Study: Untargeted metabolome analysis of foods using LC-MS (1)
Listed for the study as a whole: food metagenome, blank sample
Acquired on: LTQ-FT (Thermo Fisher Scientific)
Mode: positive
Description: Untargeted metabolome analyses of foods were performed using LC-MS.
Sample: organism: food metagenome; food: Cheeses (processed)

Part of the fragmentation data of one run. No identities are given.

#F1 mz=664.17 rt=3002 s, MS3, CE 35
- 626.3957:100
- 588.7542:45
- 556.6548:8
- 591.1475:5
- 617.0590:5
- 447.4893:4
- 432.9326:3
- 506.9935:3
- 489.5817:3
- 647.5460:3
- 589.5543:3

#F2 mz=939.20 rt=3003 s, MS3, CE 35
- 925.2003:100
- 841.2127:70
- 921.2726:52
- 719.5892:50
- 857.5209:38
- 874.3956:35
- 882.4911:32
- 848.9781:29
- 930.4992:27
- 788.7752:26
- 916.7232:24
- 779.9202:23
- 727.8741:23
- 812.6125:22
- 868.0105:22
- 712.5359:21
- 819.0332:21
- 862.1153:20

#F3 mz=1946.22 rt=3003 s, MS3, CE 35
- 1920.7878:100
- 1939.2231:32
- 1889.1594:32
- 1920.1541:27
- 1751.1816:22
- 1936.5139:20
- 1895.3687:18
- 1875.6353:18
- 1924.9331:16
- 1850.0769:15
- 1918.2251:15
- 1922.2371:12
- 1902.1687:11
- 1917.2979:8
- 1803.0627:4
- 1928.6128:4
- 1820.2922:3
- 1913.7349:3

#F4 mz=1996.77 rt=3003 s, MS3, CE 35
- 1947.9841:100
- 1892.1855:45
- 1880.8091:43
- 1946.0994:42
- 1992.1721:33
- 1935.2273:24
- 1944.8127:23
- 1956.8694:21
- 1810.8442:17
- 1971.9021:16
- 1989.8054:15
- 1972.9250:13
- 1986.8313:11
- 1923.9153:11
- 1920.4170:10
- 1978.8833:9
- 1804.2068:9
- 1957.6985:8

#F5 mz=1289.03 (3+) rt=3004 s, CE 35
- 1979.1389:100
- 1983.4327:81
- 1960.5579:75
- 1999.7664:52
- 1986.0800:24
- 1940.0193:15
- 1951.9869:14
- 1998.4412:9
- 1994.3733:8
- 1980.7883:8
- 1965.8556:7
- 1942.9664:6
- 1990.6925:6
- 1395.1754:5
- 1880.7205:5
- 1057.6956:4
- 1975.3284:4
- 1969.3978:4

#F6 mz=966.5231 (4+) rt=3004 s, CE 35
- 1999.6915:100
- 929.5342:59
- 1952.2472:46
- 936.4544:31
- 1992.0808:26
- 1404.1727:23
- 1838.2634:20
- 1886.4944:20
- 1057.6544:17
- 1944.6667:15
- 1946.8075:13
- 902.9185:11
- 1980.8864:11
- 1404.8202:11
- 1977.7952:9
- 1985.5276:9
- 1948.5042:9
- 1955.3170:9

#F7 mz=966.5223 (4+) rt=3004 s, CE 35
- 1993.0691:100
- 1965.3865:90
- 1980.4274:52
- 1983.5247:33
- 1939.2230:27
- 1994.2113:15
- 1967.5328:14
- 1928.0248:14
- 1871.8365:10
- 1874.8304:9
- 1962.0392:7
- 1913.1534:6
- 1870.1193:6
- 1999.4807:6
- 1949.8313:5
- 1985.4133:5
- 1905.6425:5
- 1910.1545:5

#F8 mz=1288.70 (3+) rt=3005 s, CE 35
- 1980.6945:100
- 1979.5463:62
- 1981.6005:54
- 1900.5974:51
- 1972.7723:43
- 1870.4125:43
- 1952.7291:41
- 1961.7175:35
- 1982.4718:34
- 1901.3495:28
- 1944.4303:28
- 1954.5447:26
- 1978.4674:25
- 1897.7034:25
- 1955.2030:22
- 1971.3201:22
- 1951.4855:21
- 1989.8733:19

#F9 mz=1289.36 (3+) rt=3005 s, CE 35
- 1404.0533:100
- 1057.5627:31
- 1695.2396:24
- 1988.4598:20
- 1354.5232:14
- 888.2040:14
- 1977.5848:11
- 1238.8701:10
- 1953.8502:9
- 1058.5215:7
- 1395.0895:7
- 1918.3561:7
- 1686.2076:6
- 1156.6587:6
- 1997.6625:6
- 1894.6136:6
- 1631.3289:5
- 1990.2877:4

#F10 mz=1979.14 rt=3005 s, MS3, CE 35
- 1872.2507:100
- 1962.4543:84
- 1927.5742:28
- 1970.5486:17
- 1917.0779:16
- 1938.2190:15
- 1953.9890:13
- 1968.9758:13
- 1862.4709:11
- 1967.2729:7
- 1942.0034:7
- 1876.5776:6
- 1966.0886:5
- 1850.4849:5
- 1924.2073:4
- 1911.1462:3
- 1952.1267:3
- 1945.3025:3

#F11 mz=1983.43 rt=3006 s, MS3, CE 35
- 1981.8123:100
- 1952.6599:50
- 1957.5706:34
- 1968.4106:34
- 1930.1348:20
- 1946.4622:19
- 1861.7595:18
- 1979.9910:16
- 1928.7112:15
- 1863.4719:12
- 1955.6931:10
- 1976.0488:9
- 1915.5886:9
- 1896.6787:9
- 1918.6868:8
- 1978.2747:8
- 1940.7341:6
- 1875.3848:5

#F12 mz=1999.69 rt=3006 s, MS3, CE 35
- 1992.9236:100
- 1987.1111:45
- 1865.9858:23
- 1860.6304:22
- 1889.9856:22
- 1985.9685:21
- 1969.9875:19
- 1958.4177:16
- 1849.2913:13
- 1852.7979:9
- 1909.1609:7
- 1979.7200:7
- 1961.2327:7
- 1977.0911:7
- 1983.6848:6
- 1956.7161:5
- 1960.3162:5
- 1994.1111:5

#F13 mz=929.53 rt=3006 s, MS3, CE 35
- 917.4887:100
- 259.5443:50
- 284.8991:30

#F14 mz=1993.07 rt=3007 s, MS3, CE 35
- 1969.8113:100
- 1953.9441:43
- 1976.4792:39
- 1972.1042:38
- 1853.3835:27
- 1909.2600:26
- 1936.3132:19
- 1988.0042:14
- 1990.3000:14
- 1918.2595:13
- 1950.6152:12
- 1979.3779:10
- 1939.4451:9
- 1984.3748:7
- 1913.6008:6
- 1966.9001:6
- 1974.0125:5
- 1920.5583:5

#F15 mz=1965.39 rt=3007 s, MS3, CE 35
- 1957.6975:100
- 1879.6387:37
- 1914.6550:32
- 1942.2830:18
- 1846.4509:15
- 1827.8096:13
- 1944.5969:12
- 1886.2915:11
- 1763.0996:10
- 1950.5911:8
- 1902.9309:7
- 1961.0896:7
- 1855.1182:6
- 1946.5442:5
- 1934.4390:4
- 1897.7615:4
- 1924.1838:3
- 1862.5964:3

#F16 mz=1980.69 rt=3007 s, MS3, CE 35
- 1915.0486:100
- 1895.5571:79
- 1919.0623:44
- 1967.2009:42
- 1949.0076:26
- 1977.9697:26
- 1933.9861:21
- 1909.9958:18
- 1899.3970:16
- 1948.2590:14
- 1970.4231:14
- 1959.4624:14
- 1877.7070:13
- 1840.5486:9
- 1941.7424:9
- 1939.6819:9
- 1972.9727:8
- 1967.9675:8

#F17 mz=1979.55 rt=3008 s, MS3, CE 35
- 1968.0266:100
- 1950.6438:46
- 1943.1458:39
- 1884.6201:16
- 1941.7161:15
- 1959.6003:9
- 1929.7520:8
- 1963.5129:7
- 1889.1543:6
- 1892.4248:6
- 1906.8501:5
- 1951.8123:5
- 1879.5154:4
- 1962.8311:4
- 1975.5581:3
- 1918.6646:3
- 1954.2046:3

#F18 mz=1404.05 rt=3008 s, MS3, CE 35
- 1385.9409:100
- 1386.7612:48
- 1381.6409:46
- 1389.9248:41
- 1062.8806:27
- 537.4453:24
- 1092.0632:23
- 1276.4089:21
- 1313.8285:21
- 1132.0841:20
- 1101.8933:18
- 1032.9281:14
- 900.8839:14
- 1297.7781:14
- 1292.7844:13
- 1330.3213:12
- 1077.7667:11
- 1112.4530:11

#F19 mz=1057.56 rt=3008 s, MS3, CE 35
- 583.3622:100
- 908.5264:91
- 809.5460:53
- 1039.8051:23
- 455.0830:21
- 891.4268:16
- 603.4555:13
- 960.4148:13
- 453.2029:13
- 1040.7217:11
- 880.6774:11
- 566.3671:11
- 342.3870:10
- 565.3795:10
- 475.3408:9
- 670.3203:9
- 427.3580:8
- 584.0648:8

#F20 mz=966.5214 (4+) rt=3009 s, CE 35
- 1981.6633:100
- 1978.1327:59
- 1908.6959:27
- 1925.5183:24
- 1935.6300:20
- 1940.8240:14
- 1986.0364:12
- 1941.6117:12
- 1915.7389:11
- 1991.1029:11
- 936.6028:11
- 1989.8441:8
- 1958.9270:8
- 929.4034:7
- 1979.5173:7
- 1970.8192:6
- 1969.4373:6
- 1960.7853:5

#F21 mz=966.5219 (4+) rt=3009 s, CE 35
- 1983.1570:100
- 1975.3236:24
- 1949.6511:21
- 1894.2302:18
- 1985.5245:18
- 1913.7723:11
- 1977.4867:11
- 1971.4901:11
- 1950.7942:11
- 1974.2101:11
- 1997.7821:10
- 1958.5149:8
- 1830.1511:8
- 1988.4332:7
- 1931.7650:7
- 1932.9738:7
- 1981.4250:7
- 1987.5758:6

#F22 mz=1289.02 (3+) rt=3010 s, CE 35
- 1984.0619:100
- 1987.4862:56
- 1996.5670:46
- 1962.2024:44
- 1951.7721:36
- 1992.9670:34
- 1966.9977:27
- 1994.7151:27
- 1958.4318:22
- 1993.8539:20
- 1880.8531:19
- 1943.0692:16
- 1963.6931:16
- 1985.0892:13
- 1978.9807:13
- 1403.9912:12
- 1992.0284:12
- 1848.4338:11

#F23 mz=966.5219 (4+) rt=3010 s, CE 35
- 936.3417:100
- 929.4448:69
- 1943.7439:29
- 1404.3873:24
- 1057.5447:20
- 903.3356:13
- 887.9142:12
- 1999.4900:12
- 1403.6749:11
- 924.9846:10
- 1058.5826:10
- 1206.7437:10
- 1978.2450:9
- 908.5379:9
- 1974.7435:8
- 930.3743:8
- 1087.6479:7
- 583.6464:5

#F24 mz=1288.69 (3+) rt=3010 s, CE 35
- 1982.8912:100
- 1938.4152:89
- 1962.4982:87
- 1956.0042:82
- 1792.6542:45
- 1993.5984:26
- 1941.5090:19
- 1959.2413:16
- 1999.3707:15
- 1966.7679:14
- 1975.2352:12
- 1883.3256:11
- 1996.4690:11
- 1889.4518:9
- 1900.7789:9
- 1796.3119:8
- 1952.4056:8
- 1985.6461:7

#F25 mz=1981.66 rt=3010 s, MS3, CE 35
- 1967.9370:100
- 1941.8342:98
- 1956.7483:57
- 1945.7356:50
- 1967.0649:45
- 1960.9023:38
- 1958.2246:31
- 1974.8110:25
- 1907.3684:22
- 1949.7473:18
- 1953.3342:16
- 1858.4229:14
- 1903.9998:13
- 1962.2322:12
- 1925.8118:11
- 1826.8738:10
- 1979.6526:8
- 1972.1052:8

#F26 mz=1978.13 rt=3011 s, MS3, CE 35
- 1955.2004:100
- 1917.8193:19
- 1963.7815:8
- 1954.5574:7
- 1895.9626:7
- 1902.6042:7
- 1950.9714:6
- 1944.4509:6
- 1967.3689:6
- 1832.3157:6
- 1880.0200:5
- 1834.1099:5
- 1909.8757:5
- 1976.4795:4
- 1918.8162:4
- 1956.3201:4
- 1975.1553:4
- 1912.5564:3

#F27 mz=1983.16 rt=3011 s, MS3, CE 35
- 1964.4885:100
- 1949.3606:43
- 1967.0359:40
- 1881.9258:34
- 1888.7539:28
- 1886.4858:15
- 1942.4036:14
- 1961.1047:13
- 1958.1648:11
- 1847.0889:10
- 1973.1711:10
- 1947.8130:10
- 1952.9124:10
- 1968.8984:9
- 1945.3757:9
- 1954.2571:8
- 1898.3948:8
- 1916.3743:7

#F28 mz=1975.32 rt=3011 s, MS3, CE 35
- 1918.4475:100
- 1924.3003:68
- 1935.7161:57
- 1963.1516:40
- 1946.9829:31
- 1951.4011:23
- 1879.3562:15
- 1966.6475:13
- 1913.0715:13
- 1856.2253:12
- 1907.8779:11
- 1973.4629:11
- 1943.0161:10
- 1969.0286:10
- 1953.5146:9
- 1946.0847:6
- 1900.7659:6
- 1785.8955:6

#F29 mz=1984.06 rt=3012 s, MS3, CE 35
- 1977.8489:100
- 1949.2842:36
- 1935.1848:15
- 1961.6975:8
- 1967.5940:7
- 1957.1089:5
- 1913.1877:4
- 1968.7537:3

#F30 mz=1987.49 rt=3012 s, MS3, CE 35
- 1937.8384:100
- 1977.3711:34
- 1985.1892:32
- 1960.3828:18
- 1875.7095:16
- 1968.9026:16
- 1976.7581:16
- 1901.6135:12
- 1959.0618:11
- 1923.2168:9
- 1922.4919:7
- 1961.1362:7
- 1833.5979:6
- 1917.1045:5
- 1943.1973:5
- 1951.3232:4
- 1847.3926:3
- 1881.1831:3

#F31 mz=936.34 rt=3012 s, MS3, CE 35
- 888.2156:100
- 831.0766:17
- 805.1970:15
- 903.2062:12
- 921.4426:12
- 870.0256:8
- 662.1360:7
- 737.4003:7
- 878.8087:7
- 838.4488:6
- 809.9481:5
- 854.8244:4
- 915.3188:4
- 477.9162:4

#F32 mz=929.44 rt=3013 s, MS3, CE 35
- 486.0555:100
- 682.4130:95
- 891.3950:89
- 333.3024:79
- 880.8031:72
- 455.2442:55
- 326.3217:51
- 910.9362:32

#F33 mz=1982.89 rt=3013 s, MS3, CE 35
- 1948.1033:100
- 1964.3342:28
- 1916.0098:25
- 1935.5579:9
- 1977.6277:9
- 1854.6553:8
- 1974.9270:6
- 1907.5935:5
- 1931.8140:5
- 1816.5850:5
- 1936.8198:5
- 1960.1462:4
- 1969.9055:4
- 1896.7720:4
- 1967.0740:3
- 1877.0117:3
- 1940.9126:3

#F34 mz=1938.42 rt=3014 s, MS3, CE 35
- 1925.3589:100
- 1934.7717:96
- 1904.1440:51
- 1907.3401:44
- 1912.7102:26
- 1886.8479:19
- 1918.3137:18
- 1631.2114:6
- 1807.0398:6
- 1767.7512:5
- 1933.8464:5
- 1872.6812:5
- 1865.6621:4
- 1919.3845:4
- 1911.6072:4
- 1930.7004:4
- 1935.9758:4
- 1929.8982:4

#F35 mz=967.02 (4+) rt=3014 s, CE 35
- 1953.0135:100
- 1995.9777:52
- 1984.8289:26
- 1981.8529:26
- 1924.4337:22
- 1720.3087:22
- 1932.9377:20
- 1979.7181:17
- 1998.8596:17
- 929.4450:15
- 1997.0231:15
- 1877.9886:15
- 936.4914:12
- 1983.5304:10
- 1838.9315:9
- 1801.5858:8
- 1991.8616:8
- 1949.9166:8

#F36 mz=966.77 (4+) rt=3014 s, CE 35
- 1993.2130:100
- 1932.0153:70
- 1922.2209:49
- 1964.9271:46
- 1978.8948:44
- 1956.5619:37
- 1850.3336:25
- 1990.5706:23
- 1945.1683:23
- 1974.9969:16
- 1999.5822:14
- 1913.8922:14
- 1951.6881:12
- 1876.2303:10
- 1976.9955:10
- 1894.5895:9
- 1984.2064:8
- 1912.6566:7

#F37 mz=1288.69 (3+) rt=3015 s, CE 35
- 1959.9391:100
- 1990.1028:66
- 1933.9362:39
- 1991.4562:28
- 1921.4032:21
- 1977.7472:11
- 1954.3752:11
- 1999.6091:11
- 1993.4343:9
- 1996.1438:9
- 1961.1599:8
- 1868.5802:6
- 1985.6090:5
- 1955.7257:5
- 1766.4701:5
- 1913.8480:4
- 1939.7195:4
- 1919.6847:4

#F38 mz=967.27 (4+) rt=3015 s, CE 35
- 929.4581:100
- 936.5032:80
- 903.4918:27
- 1999.3698:22
- 1404.2963:21
- 1970.1705:20
- 1057.5737:15
- 888.2889:14
- 1907.4299:13
- 1971.3341:13
- 1948.6971:10
- 1206.9966:9
- 1130.4011:8
- 1997.4557:8
- 925.0413:8
- 908.5063:8
- 1972.9485:7
- 870.3572:6

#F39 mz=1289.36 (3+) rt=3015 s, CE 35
- 1404.0276:100
- 1057.6093:27
- 888.1957:22
- 1695.2836:19
- 1354.5410:17
- 1058.4988:9
- 1395.3208:7
- 1156.5615:6
- 1631.2533:6
- 1239.0555:5
- 1969.3103:5
- 1906.9733:4
- 1686.4901:4
- 1952.6576:4
- 1206.5166:4
- 1774.7991:3
- 1255.7744:3

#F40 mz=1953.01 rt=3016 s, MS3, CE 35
- 1930.8198:100
- 1830.9080:68
- 1939.3809:59
- 1889.1531:45
- 1880.2253:45
- 1918.3992:36
- 1891.3689:34
- 1943.1951:33
- 1914.5461:27
- 1820.8728:20
- 1940.1753:19
- 1948.0808:18
- 1916.6311:17
- 1888.1372:17
- 1876.3462:17
- 1826.2388:15
- 1850.2124:14
- 1898.7373:13

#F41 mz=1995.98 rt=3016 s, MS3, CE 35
- 1952.7234:100
- 1972.8774:56
- 1958.2395:52
- 1977.8059:50
- 1943.1829:46
- 1937.8513:34
- 1884.3613:26
- 1985.9067:25
- 1927.0115:25
- 1988.2463:24
- 1993.8176:20
- 1929.9644:20
- 1712.3035:16
- 1938.5022:13
- 1966.2878:13
- 1961.9504:13
- 1971.0535:12
- 1989.6755:12

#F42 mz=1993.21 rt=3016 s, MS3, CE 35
- 1976.8103:100
- 1979.0413:41
- 1962.9026:41
- 1873.2866:39
- 1975.4961:21
- 1879.3000:16
- 1971.0898:12
- 1935.7524:12
- 1972.4153:8
- 1899.0779:8
- 1968.2886:8
- 1969.5181:6
- 1909.6492:6
- 1904.6899:5
- 1943.1101:4
- 1930.5615:3

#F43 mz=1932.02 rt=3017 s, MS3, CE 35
- 1891.0356:100
- 1883.6924:56
- 1828.0952:56
- 1868.9443:30
- 1842.2820:28
- 1920.9739:22
- 1893.9553:20
- 1895.6326:15
- 1929.6216:11
- 1872.3081:11
- 1735.0276:11
- 1823.9739:10
- 1496.3967:9
- 1897.9417:9
- 1840.6255:9
- 1792.4036:7
- 1911.6687:7
- 1924.4592:7

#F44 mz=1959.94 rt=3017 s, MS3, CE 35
- 1889.4355:100
- 1916.3767:51
- 1955.1292:43
- 1906.7754:42
- 1957.2771:39
- 1947.9475:30
- 1884.5007:22
- 1928.9229:21
- 1923.8718:20
- 1879.1392:16
- 1931.3074:16
- 1949.5835:15
- 1904.6973:12
- 1946.6506:11
- 1900.2415:11
- 1863.5549:10
- 1958.3889:10
- 1945.2180:10

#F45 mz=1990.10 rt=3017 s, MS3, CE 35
- 1976.2417:100
- 1974.2793:9
- 1909.9490:8
- 1972.4119:8
- 1941.3506:7
- 1964.6392:7
- 1886.8455:6
- 1915.5569:5
- 1988.2488:5
- 1978.6187:5
- 1937.6689:5
- 1968.3259:4
- 1959.7810:3

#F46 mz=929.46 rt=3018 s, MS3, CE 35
- 870.4001:100
- 757.4940:83
- 908.5445:67
- 805.2534:54
- 842.8032:54
- 809.3941:42
- 375.3362:35
- 700.3765:33
- 903.4515:28
- 280.5618:28
- 904.4718:15
- 897.6289:12

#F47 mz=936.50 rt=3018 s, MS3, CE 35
- 888.2213:100
- 903.1874:40
- 870.0992:13
- 831.7322:13
- 879.2966:10
- 815.7867:10
- 842.9946:9
- 805.0158:8
- 734.1505:7
- 893.4745:6
- 905.6758:6
- 521.7038:5
- 530.8983:5
- 874.1169:4
- 743.1373:4
- 897.2949:3
- 880.4628:3
- 910.5016:3

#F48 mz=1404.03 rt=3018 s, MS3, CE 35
- 1389.7773:100
- 1377.8497:52
- 1386.1860:49
- 1381.8323:29
- 1090.8279:28
- 1294.9097:26
- 636.7409:25
- 1078.3304:20
- 1358.3956:19
- 1280.3068:19
- 1290.4644:17
- 725.2702:15
- 1281.7656:15
- 867.7867:15
- 420.1535:13
- 832.3837:13
- 1177.4827:12
- 1121.7374:12

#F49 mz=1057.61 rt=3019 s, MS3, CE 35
- 908.5745:100
- 583.3354:95
- 475.1582:42
- 809.5468:22
- 425.0435:18
- 1039.3958:14
- 453.1816:13
- 880.5426:12
- 791.3807:11
- 455.3019:11
- 1040.6476:10
- 566.6409:10
- 863.0940:9
- 793.4283:8
- 603.1454:7
- 714.6104:7
- 427.3597:7
- 323.2701:6

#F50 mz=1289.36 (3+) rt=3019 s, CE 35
- 1404.0961:100
- 1057.5780:34
- 1695.3156:23
- 887.9845:13
- 1974.9078:13
- 1961.2747:12
- 888.6223:10
- 1395.1165:9
- 1156.5100:9
- 1354.8237:9
- 1930.6107:8
- 1354.2041:7
- 1058.5981:7
- 1238.9941:6
- 1922.6995:5
- 1986.8610:5
- 1953.6483:5
- 1849.8214:5

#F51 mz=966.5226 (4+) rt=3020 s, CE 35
- 936.4023:100
- 929.4685:83
- 1404.4154:23
- 1057.5869:21
- 903.3693:19
- 1130.6357:18
- 888.2210:17
- 1976.3176:14
- 1987.5763:12
- 1403.8013:10
- 1989.9250:10
- 1058.7058:9
- 908.5587:9
- 1239.0311:9
- 1206.9041:9
- 583.4993:5
- 937.9590:5
- 870.3313:5

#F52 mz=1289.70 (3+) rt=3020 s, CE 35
- 1404.4874:100
- 1403.8075:55
- 1695.5282:37
- 1057.5966:35
- 888.2426:33
- 1354.5474:23
- 1058.5603:21
- 1395.4120:17
- 1631.4567:9
- 1239.0012:8
- 1156.5898:8
- 1985.1877:6
- 1686.8483:5
- 879.3365:5
- 1963.8866:5
- 1980.4911:5
- 1355.2339:4
- 1322.7494:4

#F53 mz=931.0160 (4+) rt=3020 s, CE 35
- 901.9381:100
- 1164.5876:72
- 1999.2521:60
- 1094.6218:35
- 1968.3459:35
- 1131.3462:23
- 1997.0920:23
- 1314.5288:15
- 1975.8132:13
- 1982.8860:13
- 873.7154:12
- 1228.9517:12
- 857.7711:11
- 859.4269:11
- 1994.6913:10
- 876.4714:10
- 902.8586:9
- 1002.7103:9

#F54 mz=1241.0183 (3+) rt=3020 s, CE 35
- 1131.3264:100
- 1641.2739:96
- 1490.6224:84
- 1285.6693:55
- 1314.4131:53
- 1164.5156:48
- 1202.2312:45
- 1151.8135:42
- 1460.9882:41
- 1286.3834:35
- 1412.2863:32
- 1184.6953:29
- 1094.5909:28
- 1412.9764:20
- 1066.5342:17
- 898.5994:16
- 1462.0404:16
- 1895.3226:15

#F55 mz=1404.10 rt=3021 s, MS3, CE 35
- 1386.3760:100
- 1198.0664:67
- 1148.4922:56
- 1381.4922:55
- 1282.1887:35
- 1303.6069:33
- 1290.4071:31
- 1247.2584:29
- 1345.2111:27
- 537.4949:26
- 1140.4738:25
- 1377.9138:25
- 1347.2153:22
- 1251.4034:22
- 1324.6121:22
- 620.4037:21
- 1132.1514:20
- 1250.1436:20

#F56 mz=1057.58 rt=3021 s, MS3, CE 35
- 908.6014:100
- 583.4819:55
- 455.3716:40
- 809.5706:20
- 475.3115:13
- 880.6329:13
- 760.0995:9
- 437.3330:9
- 566.3268:9
- 472.6256:9
- 960.2275:9
- 601.4294:7
- 375.5198:6
- 452.9866:6
- 358.0184:6
- 564.9982:6
- 389.1219:5
- 436.2612:5

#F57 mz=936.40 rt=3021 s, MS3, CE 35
- 887.8588:100
- 903.4744:93
- 839.0955:34
- 594.0720:25
- 898.6631:22
- 888.5789:21
- 811.1001:19
- 921.3016:17
- 635.4724:16
- 734.4473:14
- 531.4349:13
- 700.5205:12
- 767.5931:10
- 901.4854:10
- 323.2184:4
- 537.4367:4
- 915.6660:3

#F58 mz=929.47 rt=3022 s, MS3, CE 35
- 888.1805:100
- 805.1776:80
- 903.1518:70
- 915.7385:64
- 874.6391:51
- 602.4238:44
- 493.9416:42
- 637.9739:30
- 909.4326:30
- 849.5131:21
- 298.0066:17

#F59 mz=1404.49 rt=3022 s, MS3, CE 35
- 1386.6066:100
- 1390.0078:28
- 1295.9877:27
- 1382.1292:27
- 1347.6960:26
- 1377.3116:15
- 1330.2605:15
- 1250.6794:15
- 1032.8335:14
- 1354.5747:13
- 1372.9587:12
- 1131.4696:12
- 1387.8652:11
- 1289.8616:11
- 1272.8088:11
- 1305.6488:10
- 834.7512:8
- 1304.2456:8

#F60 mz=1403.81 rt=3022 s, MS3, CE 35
- 1245.0591:100
- 1098.2151:94
- 1225.3397:86
- 1177.9921:84
- 1297.1758:79
- 1268.8043:69
- 1294.9243:59
- 790.0883:59
- 1377.8916:56
- 1131.7731:48
- 1392.1045:38
- 788.3707:38
- 1223.3799:32
- 1383.5537:31
- 1294.2644:28
- 580.9542:28
- 1337.4927:27
- 1155.9739:23

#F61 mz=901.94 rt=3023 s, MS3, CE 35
- 876.6842:100
- 512.6544:63
- 807.8830:37
- 874.4971:31
- 846.2631:30
- 672.8365:24
- 802.9244:23
- 623.8888:20
- 845.6238:14
- 852.0585:10
- 862.2297:7

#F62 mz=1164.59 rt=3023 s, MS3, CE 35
- 1002.5280:100
- 921.6599:83
- 1120.6207:70
- 1046.8972:61
- 1091.9292:43
- 1131.1409:41
- 737.8307:40
- 985.9860:37
- 651.5577:33
- 631.3621:32
- 436.5369:31
- 688.5624:30
- 906.3429:25
- 1045.9786:24
- 928.9724:19
- 474.1346:18
- 710.0529:16

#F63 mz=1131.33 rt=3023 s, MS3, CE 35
- 1109.5334:100
- 1046.2927:99
- 1037.3450:97
- 1066.6443:95
- 1074.5669:85
- 1098.6968:84
- 888.4327:81
- 1041.0941:80
- 1116.8990:70
- 993.8053:69
- 907.3102:56
- 862.9357:54
- 1002.5096:53
- 983.8367:45
- 756.1086:45
- 1050.0728:42
- 1011.1196:41
- 929.6566:37

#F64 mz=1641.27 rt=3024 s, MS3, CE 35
- 1626.9812:100
- 1627.7257:19
- 1567.6700:11
- 1618.7667:11
- 1611.1423:5
- 1469.0524:5
- 1618.0520:5
- 910.1911:4
- 1347.8491:4
- 1318.3477:4
- 573.5503:4
- 928.6411:3
- 1499.2473:3
- 1575.9156:3

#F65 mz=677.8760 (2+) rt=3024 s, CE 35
- 1057.5657:100
- 880.5874:43
- 603.2934:23
- 475.2256:23
- 1205.6212:17
- 752.5703:12
- 298.1456:11
- 1106.6252:7
- 716.3987:6
- 639.3859:6

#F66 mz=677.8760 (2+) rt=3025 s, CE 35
- 1057.5737:100
- 880.5491:50
- 603.2839:31
- 475.2472:24
- 1205.6741:17
- 752.4896:14
- 298.1809:13
- 1106.5347:7
- 716.3459:7
- 639.3751:5
- 253.1419:4
- 1058.6348:4
- 553.7543:3

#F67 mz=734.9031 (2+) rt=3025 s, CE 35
- 652.4785:100
- 978.5912:63
- 663.4880:43
- 706.5343:36
- 491.3800:34
- 806.4111:27
- 707.6344:17
- 638.4871:12
- 570.3862:11
- 602.9772:11
- 1204.6976:10
- 326.2531:8
- 616.9318:5
- 662.8397:5
- 979.6114:5
- 717.5495:4
- 664.5852:4
- 567.5266:3

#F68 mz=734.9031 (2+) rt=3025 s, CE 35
- 652.6581:100
- 978.6282:45
- 663.4133:29
- 491.2906:25
- 979.7625:19
- 806.4277:18
- 706.5374:14
- 638.5373:13
- 603.1740:8
- 664.5317:8
- 707.5073:7
- 570.3371:7
- 1204.6727:7
- 807.5286:6
- 326.1367:6
- 1205.8628:6
- 616.9561:5
- 492.2509:4

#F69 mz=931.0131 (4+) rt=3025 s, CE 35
- 1907.9163:100
- 1921.2198:93
- 1970.2830:65
- 1987.1458:62
- 1996.9984:53
- 1991.1282:33
- 1983.7565:25
- 901.8420:20
- 1956.8556:20
- 1917.8967:19
- 1913.7928:16
- 1856.3280:15
- 1995.4871:15
- 1164.6951:13
- 1923.2113:12
- 1982.7311:12
- 1958.5945:11
- 1971.1383:10

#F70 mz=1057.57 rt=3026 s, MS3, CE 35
- 583.3749:100
- 908.5287:78
- 809.5328:41
- 880.5457:24
- 453.1579:20
- 472.4443:15
- 455.4637:13
- 475.2864:13
- 890.5837:12
- 1039.6194:12
- 566.3486:11
- 486.4055:10
- 960.5503:8
- 763.2377:6
- 926.7007:6
- 1040.6742:6
- 424.8679:6
- 714.3423:5

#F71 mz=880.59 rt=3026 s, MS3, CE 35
- 781.4894:100
- 852.6348:43
- 682.5344:39
- 863.4876:24
- 583.4324:17
- 455.3864:12
- 654.6475:9
- 862.4116:7
- 764.5040:4
- 441.1546:3
- 783.3903:3
- 486.2863:3
- 752.2117:3
- 835.5322:3

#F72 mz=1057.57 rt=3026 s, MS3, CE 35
- 583.3834:100
- 908.5374:81
- 809.4512:29
- 880.4893:19
- 453.0757:17
- 566.2612:14
- 472.3856:10
- 1039.6021:9
- 890.6106:9
- 475.3494:8
- 960.6348:8
- 455.3843:7
- 425.2128:7
- 565.3652:7
- 1040.5364:6
- 791.4521:6
- 555.5172:5
- 603.1362:5

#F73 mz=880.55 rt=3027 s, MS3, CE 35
- 781.5422:100
- 682.5492:48
- 583.4511:27
- 852.6294:22
- 863.6255:19
- 455.3715:10
- 862.7471:7
- 427.3672:7
- 764.4742:6
- 585.4534:6
- 835.4347:5
- 600.3451:4
- 665.4946:4
- 654.3884:4
- 342.1977:4
- 678.8076:4
- 696.4832:4
- 486.1349:3

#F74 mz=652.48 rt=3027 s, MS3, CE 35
- 638.5002:100
- 602.9410:44
- 578.9931:29
- 616.8984:27
- 595.9182:24
- 530.4714:22
- 394.0146:21
- 568.4949:18
- 567.3830:16
- 529.4731:13
- 595.2708:12
- 465.0505:12
- 603.9598:11
- 553.4962:11
- 294.9698:11
- 629.9854:9
- 437.3900:9
- 554.3594:8
